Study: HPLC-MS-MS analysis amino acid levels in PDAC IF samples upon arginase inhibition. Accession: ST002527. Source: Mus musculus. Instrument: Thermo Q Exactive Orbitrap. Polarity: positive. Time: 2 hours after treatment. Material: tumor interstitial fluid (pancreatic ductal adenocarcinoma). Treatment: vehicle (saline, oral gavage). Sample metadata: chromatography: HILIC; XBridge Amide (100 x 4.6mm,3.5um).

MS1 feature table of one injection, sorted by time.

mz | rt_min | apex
206.0842 | 7.09 | 6.9e4
134.0270 | 7.09 | 5.3e4
128.0816 | 7.09 | 3.6e4
372.2484 | 7.09 | 3.4e4
256.1180 | 7.09 | 3.3e4
186.0580 | 7.09 | 3.2e4
132.0810 | 7.11 | 2.7e5
218.1861 | 7.11 | 2.3e5
206.0945 | 7.11 | 2.2e5
303.0648 | 7.11 | 2.1e5
246.2060 | 7.11 | 1.8e5
385.3161 | 7.11 | 1.6e5
200.0847 | 7.11 | 1.6e5
177.1016 | 7.11 | 1.3e5
338.9666 | 7.11 | 1.0e5
281.0083 | 7.11 | 9.2e4
174.1125 | 7.11 | 8.0e4
185.1280 | 7.11 | 7.0e4
182.0253 | 7.11 | 5.9e4
60.0576 | 7.11 | 5.8e4
186.0756 | 7.11 | 4.6e4
89.0709 | 7.11 | 4.2e4
117.1133 | 7.14 | 9.3e5
243.0527 | 7.14 | 5.5e5
111.0808 | 7.14 | 5.2e5
217.1395 | 7.14 | 4.8e5
146.0598 | 7.14 | 4.6e5
159.0915 | 7.14 | 4.5e5
144.0805 | 7.14 | 3.7e5
167.0833 | 7.14 | 3.5e5
265.0344 | 7.14 | 2.9e5
207.1122 | 7.14 | 2.4e5
402.2111 | 7.14 | 2.2e5
249.0607 | 7.14 | 2.2e5
264.0540 | 7.14 | 1.7e5
289.1865 | 7.14 | 1.7e5
103.0541 | 7.14 | 1.6e5
304.2992 | 7.14 | 1.0e5
178.1432 | 7.14 | 9.8e4
219.1222 | 7.14 | 9.3e4
107.0489 | 7.14 | 8.7e4
197.9600 | 7.14 | 8.7e4
322.9926 | 7.14 | 7.4e4
326.1450 | 7.14 | 7.2e4
332.3307 | 7.14 | 7.2e4
312.0368 | 7.14 | 7.2e4
243.1334 | 7.14 | 6.9e4
436.2528 | 7.14 | 6.6e4
198.0952 | 7.14 | 6.1e4
183.0243 | 7.14 | 5.3e4
212.1490 | 7.14 | 4.9e4
130.0650 | 7.16 | 8.6e5
169.0841 | 7.16 | 6.5e5
132.0954 | 7.16 | 6.3e5
118.0649 | 7.16 | 4.9e5
178.1174 | 7.16 | 4.7e5
158.0897 | 7.16 | 3.2e5
152.1074 | 7.16 | 3.2e5
174.1065 | 7.16 | 3.1e5
140.0792 | 7.16 | 2.9e5
131.0492 | 7.16 | 2.7e5
199.1162 | 7.16 | 2.4e5
149.0595 | 7.16 | 2.4e5
190.0859 | 7.16 | 2.3e5
236.0507 | 7.16 | 2.2e5
274.0811 | 7.16 | 1.8e5
114.0724 | 7.16 | 1.8e5
210.0495 | 7.16 | 1.6e5
139.1806 | 7.16 | 1.6e5
177.1195 | 7.16 | 1.5e5
473.2638 | 7.16 | 1.5e5
226.0237 | 7.16 | 1.4e5
231.1336 | 7.16 | 1.0e5
121.9742 | 7.16 | 9.3e4
252.0247 | 7.16 | 8.8e4
432.2366 | 7.16 | 8.7e4
75.0568 | 7.16 | 6.9e4
213.1229 | 7.16 | 6.9e4
241.9974 | 7.16 | 6.2e4
121.0778 | 7.16 | 6.0e4
208.1621 | 7.16 | 5.6e4
258.0735 | 7.18 | 6.3e5
229.1542 | 7.18 | 5.8e5
190.9961 | 7.18 | 4.5e5
209.1018 | 7.18 | 2.5e5
278.1705 | 7.18 | 2.0e5
231.0837 | 7.18 | 1.8e5
226.1279 | 7.18 | 1.4e5
140.1077 | 7.18 | 1.2e5
247.0573 | 7.18 | 1.2e5
200.1643 | 7.18 | 8.9e4
432.7303 | 7.18 | 8.5e4
309.9832 | 7.18 | 7.5e4
287.1249 | 7.18 | 7.5e4
405.1749 | 7.18 | 6.0e4
242.0994 | 7.21 | 8.9e5
170.0809 | 7.21 | 2.7e5
170.1284 | 7.21 | 2.4e5
418.2045 | 7.21 | 2.1e5
160.0966 | 7.21 | 1.1e5
116.8907 | 7.21 | 9.6e4
131.3982 | 7.21 | 9.2e4
230.0333 | 7.21 | 9.0e4
127.0864 | 7.21 | 8.9e4
132.8102 | 7.21 | 8.2e4
255.1185 | 7.21 | 8.1e4
194.1284 | 7.21 | 8.0e4
202.1073 | 7.21 | 7.9e4
127.1229 | 7.21 | 7.9e4
138.3580 | 7.21 | 6.7e4
294.0093 | 7.21 | 6.6e4
363.1476 | 7.21 | 6.3e4
238.9868 | 7.21 | 5.4e4
180.1452 | 7.23 | 7.6e5
209.0916 | 7.23 | 6.3e5
80.9477 | 7.23 | 5.1e5
305.1619 | 7.23 | 4.8e5
114.8926 | 7.23 | 3.3e5
98.9186 | 7.23 | 3.2e5
259.1649 | 7.23 | 3.0e5
100.0755 | 7.23 | 2.2e5
332.1466 | 7.23 | 2.0e5
346.3305 | 7.23 | 1.6e5
245.0158 | 7.23 | 1.3e5
381.1794 | 7.23 | 1.3e5
293.0778 | 7.23 | 9.8e4
192.0030 | 7.23 | 9.6e4
259.1048 | 7.23 | 8.4e4
304.1655 | 7.23 | 8.1e4
361.1631 | 7.23 | 8.0e4
91.0519 | 7.23 | 7.3e4
132.8122 | 7.23 | 6.8e4
290.0904 | 7.23 | 6.6e4
422.1937 | 7.23 | 6.6e4
244.1903 | 7.23 | 6.3e4
239.1485 | 7.23 | 6.2e4
267.9891 | 7.23 | 6.0e4
203.1832 | 7.23 | 6.0e4
136.0757 | 7.23 | 5.5e4
230.8099 | 7.23 | 5.3e4
169.0969 | 7.23 | 4.9e4
317.2176 | 7.25 | 5.2e5
155.0870 | 7.25 | 3.8e5
301.1516 | 7.25 | 2.7e5
223.0338 | 7.25 | 2.4e5
318.1905 | 7.25 | 1.9e5
260.9896 | 7.25 | 1.8e5
271.0960 | 7.25 | 1.6e5
292.1321 | 7.25 | 1.2e5
213.9339 | 7.25 | 8.7e4
114.0548 | 7.25 | 8.5e4
98.9840 | 7.25 | 8.4e4
248.9938 | 7.25 | 6.2e4
275.1708 | 7.25 | 5.5e4
225.1887 | 7.25 | 4.1e4
166.9505 | 7.28 | 6.8e5
146.1173 | 7.28 | 6.4e5
136.0616 | 7.28 | 3.0e5
262.2008 | 7.28 | 1.8e5
132.1127 | 7.28 | 1.6e5
132.0904 | 7.28 | 1.4e5
412.1398 | 7.28 | 1.3e5
279.1333 | 7.28 | 1.3e5
246.0903 | 7.28 | 1.2e5
360.9943 | 7.28 | 9.7e4
217.1179 | 7.28 | 9.7e4
152.9748 | 7.28 | 9.0e4
127.0156 | 7.28 | 8.9e4
170.8541 | 7.28 | 8.8e4
341.0665 | 7.28 | 7.7e4
276.9633 | 7.28 | 7.1e4
434.1212 | 7.28 | 6.9e4
321.0080 | 7.28 | 6.1e4
180.1015 | 7.28 | 5.5e4
125.1071 | 7.28 | 4.9e4
478.1963 | 7.28 | 4.8e4
89.0708 | 7.28 | 4.1e4
287.0625 | 7.30 | 7.0e5
273.0479 | 7.30 | 5.1e5
319.0102 | 7.30 | 4.9e5
230.1382 | 7.30 | 4.4e5
104.0704 | 7.30 | 3.5e5
470.3690 | 7.30 | 1.5e5
243.1117 | 7.30 | 1.4e5
485.1896 | 7.30 | 1.3e5
187.0364 | 7.30 | 1.2e5
243.0858 | 7.30 | 1.2e5
276.1007 | 7.30 | 1.1e5
217.0678 | 7.30 | 8.5e4
89.1071 | 7.30 | 8.1e4
102.0912 | 7.30 | 7.7e4
198.0524 | 7.30 | 6.3e4
252.0152 | 7.30 | 6.3e4
143.0814 | 7.30 | 5.5e4
124.0869 | 7.33 | 3.2e5
487.1771 | 7.33 | 2.4e5
257.0738 | 7.33 | 9.9e4
182.1022 | 7.33 | 8.9e4
159.0648 | 7.33 | 4.4e4
381.2099 | 7.35 | 8.8e5
